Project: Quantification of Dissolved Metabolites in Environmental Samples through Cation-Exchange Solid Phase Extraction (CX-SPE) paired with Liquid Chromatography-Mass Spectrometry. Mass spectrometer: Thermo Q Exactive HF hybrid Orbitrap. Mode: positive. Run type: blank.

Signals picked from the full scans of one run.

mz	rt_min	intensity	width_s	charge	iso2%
255.112	3.48	1.2e5	11	-	-
182.970	3.48	3.4e4	9	-	-
89.060	3.48	1.7e4	7	-	-
121.059	3.50	1.1e5	7	-	-
174.112	3.50	2.5e4	43	-	-
247.166	3.50	2.5e4	49	-	-
708.511	3.50	2.4e4	7	-	-
82.053	3.50	1.9e4	78	-	-
428.089	3.51	3.4e4	14	-	-
139.098	3.51	2.6e4	62	-	-
220.170	3.51	2.0e4	6	-	-
233.915	3.53	1.8e4	7	-	-
121.053	3.54	1.2e5	15	-	-
153.066	3.54	4.1e4	32	-	-
398.125	3.54	3.9e4	90	-	-
168.065	3.54	2.2e4	29	-	-
369.101	3.54	2.1e4	10	-	-
340.123	3.54	2.1e4	12	-	-
167.154	3.54	2.1e4	11	-	-
398.994	3.54	1.9e4	20	-	-
245.079	3.54	1.8e4	24	-	-
412.992	3.54	1.6e4	8	-	-
180.109	3.54	1.6e4	6	-	-
130.006	3.56	9.5e4	15	-	-
132.003	3.56	4.5e4	12	-	-
144.927	3.56	2.5e4	66	-	-
137.082	3.56	2.1e4	21	-	-
200.164	3.56	1.5e4	7	-	-
170.078	3.57	2.1e4	6	-	-
152.107	3.57	2.1e4	5	-	-
410.183	3.57	2.0e4	7	-	-
202.050	3.57	1.8e4	8	-	-
479.118	3.59	1.2e5	18	1	-
590.064	3.59	3.6e4	34	-	-
512.504	3.59	2.6e4	114	-	-
445.667	3.59	2.5e4	9	-	-
422.203	3.59	2.4e4	12	-	-
461.139	3.59	2.4e4	17	-	-
493.327	3.59	2.4e4	19	-	-
110.080	3.59	2.0e4	7	-	-
452.322	3.59	1.9e4	15	-	-
550.709	3.59	1.9e4	10	-	-
149.060	3.59	1.5e4	16	-	-
125.079	3.61	5.7e4	19	-	-
97.084	3.61	3.3e4	22	-	-
152.071	3.61	2.3e4	33	-	-
179.064	3.61	2.1e4	68	-	-
101.108	3.61	2.0e4	33	-	-
179.126	3.61	2.0e4	7	-	-
127.050	3.61	1.9e4	9	-	-
294.134	3.61	1.9e4	13	-	-
227.312	3.62	2.1e4	17	-	-
430.020	3.62	2.0e4	7	-	-
474.144	3.62	1.9e4	11	-	-
131.082	3.64	9.5e4	16	-	-
256.059	3.64	5.4e4	116	-	-
178.058	3.64	3.2e4	220	-	-
148.059	3.64	3.0e4	19	-	-
506.040	3.64	2.8e4	22	-	-
195.113	3.64	2.7e4	63	-	-
174.074	3.64	2.4e4	5	-	-
234.185	3.64	2.2e4	19	-	-
177.066	3.64	2.1e4	8	-	-
310.310	3.64	2.1e4	12	-	-
371.327	3.64	2.0e4	7	-	-
61.061	3.65	2.5e4	8	-	-
151.032	3.65	2.2e4	41	-	-
308.197	3.65	1.9e4	46	-	-
281.150	3.65	1.7e4	13	-	-
313.143	3.67	2.7e4	21	-	-
214.050	3.67	2.6e4	11	-	-
121.051	3.67	2.3e4	24	-	-
391.190	3.67	2.3e4	18	-	-
134.096	3.67	2.1e4	16	-	-
95.050	3.67	1.7e4	33	-	-
445.383	3.68	5.0e4	325	-	-
151.062	3.68	3.9e4	15	-	-
358.162	3.68	2.7e4	118	-	-
403.234	3.68	2.6e4	44	-	-
175.098	3.68	2.2e4	40	-	-
167.118	3.68	2.0e4	15	-	-
135.044	3.68	2.0e4	14	-	-
111.081	3.68	1.8e4	9	-	-
680.995	3.68	1.6e4	11	-	-
215.103	3.70	2.6e4	93	-	-
467.147	3.70	2.5e4	50	-	-
108.056	3.70	2.0e4	37	-	-
252.138	3.70	1.9e4	5	-	-
135.055	3.71	5.2e4	10	-	-
186.066	3.71	2.0e4	19	-	-
358.234	3.71	1.7e4	10	-	-
173.100	3.73	7.1e4	10	-	-
197.983	3.73	5.2e4	4	-	-
126.055	3.73	4.9e4	14	-	-
255.207	3.73	2.1e4	22	-	-
170.129	3.73	1.7e4	8	-	-
198.149	3.75	2.2e4	84	-	-
174.106	3.76	2.6e4	7	-	-
235.071	3.78	1.2e5	7	-	-
273.976	3.78	4.1e4	4	-	-
268.155	3.78	2.5e4	73	-	-
315.002	3.78	2.4e4	4	-	-
370.186	3.78	1.8e4	12	-	-
215.955	3.79	8.4e4	8	-	-
210.999	3.79	4.6e4	8	-	-
485.064	3.79	3.3e4	5	-	-
193.973	3.79	2.3e4	5	-	-
245.194	3.79	1.7e4	11	-	-
88.022	3.79	1.7e4	13	-	-
616.148	3.79	1.6e4	6	-	-
180.088	3.79	1.6e4	8	-	-
206.044	3.81	6.0e4	8	-	-
427.043	3.82	5.2e4	8	-	-
288.097	3.82	3.8e4	8	-	-
230.045	3.82	3.2e4	45	-	-
638.130	3.82	3.2e4	8	-	-
174.074	3.82	1.9e4	16	-	-
179.126	3.82	1.8e4	5	-	-
382.201	3.82	1.7e4	6	-	-
310.045	3.84	1.1e5	293	-	-
154.050	3.84	2.9e4	21	-	-
143.118	3.84	1.9e4	15	-	-
140.959	3.84	1.6e4	8	-	-
105.045	3.85	1.2e5	14	-	-
406.056	3.85	1.9e4	20	-	-
708.511	3.85	1.7e4	11	-	-
163.039	3.85	1.6e4	6	-	-
136.039	3.87	4.0e4	20	-	-
212.164	3.87	1.5e4	8	-	-
102.055	3.89	6.8e4	13	-	-
288.144	3.89	2.3e4	61	-	-
100.040	3.89	2.2e4	18	-	-
227.183	3.89	1.8e4	16	-	-
164.118	3.89	1.7e4	7	-	-
132.102	3.90	9.9e4	6	-	-
230.248	3.90	9.5e4	18	-	-
424.104	3.90	5.3e4	18	-	-
164.034	3.90	3.8e4	14	-	-
173.092	3.90	3.2e4	10	-	-
177.113	3.90	2.1e4	8	-	-
246.134	3.90	2.1e4	33	-	-
314.179	3.90	2.0e4	28	-	-
105.034	3.90	1.9e4	8	-	-
141.102	3.90	1.7e4	29	-	-
300.202	3.90	1.6e4	13	-	-
99.068	3.92	5.0e4	16	-	-
244.264	3.92	3.3e4	25	-	-
188.071	3.92	2.9e4	13	-	-
245.079	3.92	2.1e4	8	-	-
234.185	3.92	2.0e4	7	-	-
114.055	3.92	1.8e4	9	-	-
695.145	3.92	1.7e4	10	-	-
316.321	3.92	1.6e4	9	-	-
105.070	3.92	1.6e4	8	-	-
315.301	3.93	3.9e4	19	-	-
366.051	3.93	3.2e4	16	-	-
175.108	3.93	3.2e4	22	-	-
97.065	3.93	2.8e4	210	-	-
182.081	3.93	2.8e4	19	-	-
102.067	3.93	2.7e4	19	-	-
161.096	3.93	2.4e4	55	-	-
111.044	3.93	2.2e4	18	-	-
86.097	3.93	2.2e4	16	-	-
183.113	3.93	2.0e4	6	-	-
410.183	3.93	1.9e4	21	-	-
149.060	3.93	1.9e4	13	-	-
258.243	3.93	1.8e4	14	-	-
261.160	3.93	1.8e4	21	-	-
422.203	3.93	1.8e4	7	-	-
550.709	3.93	1.6e4	5	-	-
128.071	3.95	4.6e4	30	-	-
179.118	3.95	2.8e4	126	-	-
399.347	3.95	2.3e4	23	-	-
127.050	3.95	2.3e4	21	-	-
256.264	3.95	2.2e4	15	-	-
258.279	3.95	2.2e4	11	-	-
416.215	3.95	2.2e4	9	-	-
91.042	3.95	1.9e4	21	-	-
231.251	3.95	1.9e4	8	-	-
165.139	3.95	1.8e4	7	-	-
112.040	3.95	1.5e4	12	-	-
145.097	3.96	4.8e4	24	-	-
82.066	3.96	3.2e4	43	-	-
369.101	3.96	2.2e4	13	-	-
297.192	3.96	1.8e4	9	-	-
167.154	3.96	1.6e4	12	-	-
289.249	3.96	1.5e4	9	-	-
349.994	3.96	1.5e4	7	-	-
97.040	3.98	1.3e5	15	-	-
151.033	3.98	2.4e4	40	-	-
144.102	3.98	2.2e4	83	-	-
158.118	3.98	2.2e4	6	-	-
474.144	3.98	2.1e4	10	-	-
237.076	3.98	1.9e4	8	-	-
227.308	3.98	1.9e4	23	-	-
141.139	3.98	1.8e4	45	-	-
245.113	3.98	1.7e4	8	-	-
226.211	3.98	1.6e4	8	-	-
213.094	4.00	1.2e5	38	-	-
164.038	4.00	7.9e4	22	-	-
84.045	4.00	2.5e4	82	-	-
153.102	4.00	2.4e4	142	-	-
210.185	4.00	2.3e4	16	-	-
294.134	4.00	2.1e4	18	-	-
475.297	4.01	2.8e4	186	-	-
132.056	4.01	2.6e4	64	-	-
94.053	4.01	2.5e4	8	-	-
209.129	4.01	2.1e4	70	-	-
398.265	4.01	2.0e4	8	-	-
144.081	4.01	1.7e4	8	-	-
138.969	4.01	1.6e4	13	-	-
121.076	4.03	2.2e4	16	-	-
150.091	4.04	2.2e4	54	-	-
289.176	4.04	2.1e4	14	-	-
218.211	4.04	1.9e4	11	-	-
493.327	4.04	1.9e4	21	-	-
680.995	4.04	1.8e4	16	-	-
524.216	4.04	1.5e4	7	-	-
257.152	4.06	1.1e5	42	-	-
224.100	4.06	2.7e4	125	-	-
89.060	4.06	2.2e4	18	-	-
461.273	4.06	2.1e4	4	-	-
174.112	4.06	1.8e4	14	-	-
281.150	4.06	1.8e4	19	-	-
161.005	4.07	3.0e4	12	-	-
461.139	4.07	2.7e4	56	-	-
121.040	4.07	2.3e4	13	-	-
152.107	4.07	1.6e4	11	-	-
140.118	4.09	3.4e4	64	-	-
399.972	4.09	2.7e4	150	-	-
185.129	4.09	2.1e4	15	-	-
164.118	4.09	1.8e4	5	-	-
242.284	4.09	1.6e4	16	-	-
88.022	4.09	1.5e4	7	-	-
108.056	4.11	2.2e4	6	-	-
112.062	4.11	1.9e4	15	-	-
224.092	4.11	1.8e4	9	-	-
708.512	4.11	1.7e4	11	-	-
172.097	4.12	3.4e4	13	-	-
82.049	4.12	1.5e4	7	-	-
358.234	4.14	1.8e4	10	-	-
181.109	4.14	1.6e4	9	-	-
382.201	4.17	2.2e4	40	-	-
318.301	4.17	2.1e4	18	-	-
114.055	4.17	1.8e4	10	-	-
397.398	4.17	1.6e4	8	-	-
162.066	4.18	3.4e4	30	-	-
255.207	4.18	1.8e4	18	-	-
286.201	4.18	1.6e4	6	-	-
225.123	4.18	1.6e4	13	-	-
182.118	4.20	2.4e4	80	-	-
207.124	4.20	2.4e4	162	-	-
416.373	4.20	1.9e4	9	-	-
61.061	4.20	1.8e4	26	-	-
695.145	4.20	1.5e4	8	-	-
146.081	4.22	6.2e4	25	-	-
369.101	4.22	2.0e4	11	-	-
202.108	4.22	2.0e4	42	-	-
108.056	4.22	2.0e4	7	-	-
180.113	4.22	1.8e4	54	-	-
434.039	4.22	1.8e4	8	-	-
134.097	4.22	1.6e4	20	-	-
162.055	4.23	1.0e5	19	-	-
540.535	4.23	3.0e4	117	-	-
96.058	4.23	2.8e4	59	-	-
205.097	4.23	2.5e4	21	-	-
227.183	4.23	2.3e4	13	-	-
302.138	4.23	1.9e4	7	-	-
209.013	4.23	1.9e4	19	-	-
140.107	4.23	1.8e4	7	-	-
294.134	4.23	1.7e4	16	-	-
401.207	4.23	1.7e4	8	-	-
392.192	4.23	1.6e4	6	-	-
335.159	4.23	1.5e4	10	-	-
144.927	4.25	2.5e4	40	-	-
193.159	4.25	1.6e4	10	-	-
149.060	4.25	1.5e4	8	-	-
245.079	4.26	2.2e4	50	-	-
283.165	4.26	2.0e4	17	-	-
126.055	4.28	2.3e4	37	-	-
280.170	4.29	1.5e4	6	-	-
167.154	4.31	1.6e4	9	-	-
398.265	4.31	1.6e4	5	-	-
105.045	4.32	1.2e5	4	-	-
155.087	4.32	2.9e4	156	-	-
95.050	4.32	1.6e4	19	-	-
178.986	4.34	2.3e4	91	-	-
506.040	4.34	2.3e4	34	-	-
127.050	4.34	2.1e4	13	-	-
439.211	4.34	1.9e4	8	-	-
493.327	4.34	1.8e4	23	-	-
233.915	4.34	1.6e4	24	-	-
289.176	4.34	1.5e4	11	-	-
299.160	4.36	2.6e4	59	-	-
148.112	4.36	2.4e4	101	-	-
101.108	4.36	2.0e4	19	-	-
139.098	4.36	1.9e4	21	-	-
152.071	4.36	1.8e4	12	-	-
188.071	4.36	1.8e4	25	-	-
213.066	4.36	1.7e4	6	-	-
416.214	4.36	1.7e4	5	-	-
126.077	4.37	3.2e4	24	-	-
98.084	4.37	2.8e4	23	-	-
467.147	4.37	2.6e4	53	-	-
138.969	4.37	1.9e4	24	-	-
164.136	4.37	1.7e4	10	-	-
105.045	4.39	1.0e5	6	-	-
257.165	4.39	4.4e4	263	-	-
105.074	4.39	2.4e4	75	-	-
100.087	4.39	2.3e4	37	-	-
550.709	4.39	2.3e4	25	-	-
329.171	4.39	1.7e4	9	-	-
245.113	4.39	1.6e4	7	-	-
244.118	4.39	1.4e4	11	-	-
656.253	4.40	4.8e4	78	-	-
91.042	4.40	2.1e4	31	-	-
406.057	4.40	1.7e4	15	-	-
164.107	4.40	1.7e4	12	-	-
695.146	4.40	1.6e4	5	-	-
109.102	4.42	2.3e4	50	-	-
474.145	4.43	3.2e4	33	-	-
114.066	4.43	2.2e4	75	-	-
216.124	4.43	2.0e4	16	-	-
230.118	4.43	1.9e4	27	-	-
680.995	4.43	1.8e4	12	-	-
277.155	4.43	1.8e4	17	-	-
139.050	4.45	1.3e5	60	-	-
503.124	4.45	5.7e4	62	-	-
355.102	4.45	2.9e4	53	-	-
399.347	4.45	2.2e4	61	-	-
82.945	4.45	2.1e4	18	-	-
358.234	4.45	2.0e4	22	-	-
258.243	4.45	2.0e4	29	-	-
235.913	4.45	1.7e4	7	-	-
119.086	4.45	1.5e4	13	-	-
294.032	4.47	4.1e4	86	-	-
122.024	4.47	2.6e4	17	-	-
505.120	4.47	2.5e4	60	-	-
410.183	4.47	2.2e4	30	-	-
464.993	4.47	2.0e4	9	-	-
241.003	4.47	1.8e4	13	-	-
261.160	4.47	1.6e4	12	-	-
370.233	4.47	1.5e4	12	-	-
366.211	4.48	2.6e4	75	-	-
251.223	4.48	1.8e4	17	-	-
354.336	4.50	2.3e4	10	-	-
234.185	4.50	2.2e4	35	-	-
430.020	4.50	1.7e4	6	-	-
85.040	4.51	2.5e4	21	-	-
369.101	4.51	2.4e4	8	-	-
198.112	4.51	1.9e4	7	-	-
286.201	4.51	1.7e4	8	-	-
255.207	4.51	1.7e4	14	-	-
242.284	4.51	1.7e4	6	-	-
127.050	4.51	1.6e4	9	-	-
167.118	4.53	1.8e4	23	-	-
250.941	4.53	1.5e4	11	-	-
141.113	4.54	2.7e4	35	-	-
141.102	4.54	2.1e4	12	-	-
135.067	4.54	1.9e4	30	-	-
316.175	4.54	1.8e4	15	-	-
335.159	4.54	1.8e4	6	-	-
140.959	4.54	1.7e4	6	-	-
181.033	4.54	1.6e4	16	-	-
228.215	4.54	1.6e4	7	-	-
105.045	4.56	1.1e5	9	-	-
136.051	4.56	4.8e4	17	-	-
142.098	4.56	2.5e4	68	-	-
403.234	4.56	2.3e4	55	-	-
383.134	4.56	2.1e4	35	-	-
261.121	4.56	1.9e4	53	-	-
257.152	4.58	8.2e4	21	-	-
532.439	4.58	2.0e4	10	-	-
215.103	4.58	1.9e4	8	-	-
150.092	4.58	1.6e4	23	-	-
329.171	4.58	1.6e4	5	-	-
135.044	4.58	1.6e4	14	-	-
190.098	4.58	1.6e4	9	-	-
175.098	4.59	2.4e4	60	-	-
150.055	4.59	2.1e4	22	-	-
95.050	4.59	1.8e4	8	-	-
504.124	4.59	1.7e4	12	-	-
439.211	4.59	1.6e4	8	-	-
154.086	4.61	2.4e4	91	-	-
318.300	4.61	2.2e4	35	-	-
416.214	4.61	2.2e4	13	-	-
314.179	4.61	2.2e4	13	-	-
410.374	4.61	2.0e4	11	-	-
680.994	4.61	1.9e4	10	-	-
225.123	4.61	1.8e4	17	-	-
275.104	4.61	1.6e4	7	-	-
383.153	4.62	1.2e5	34	-	-
186.066	4.62	3.7e4	39	-	-
220.169	4.62	2.4e4	23	-	-
115.050	4.62	1.7e4	8	-	-
105.045	4.64	1.0e5	4	-	-
135.055	4.64	3.6e4	16	-	-
153.066	4.64	2.0e4	10	-	-
256.264	4.64	1.9e4	9	-	-
280.170	4.64	1.8e4	22	-	-
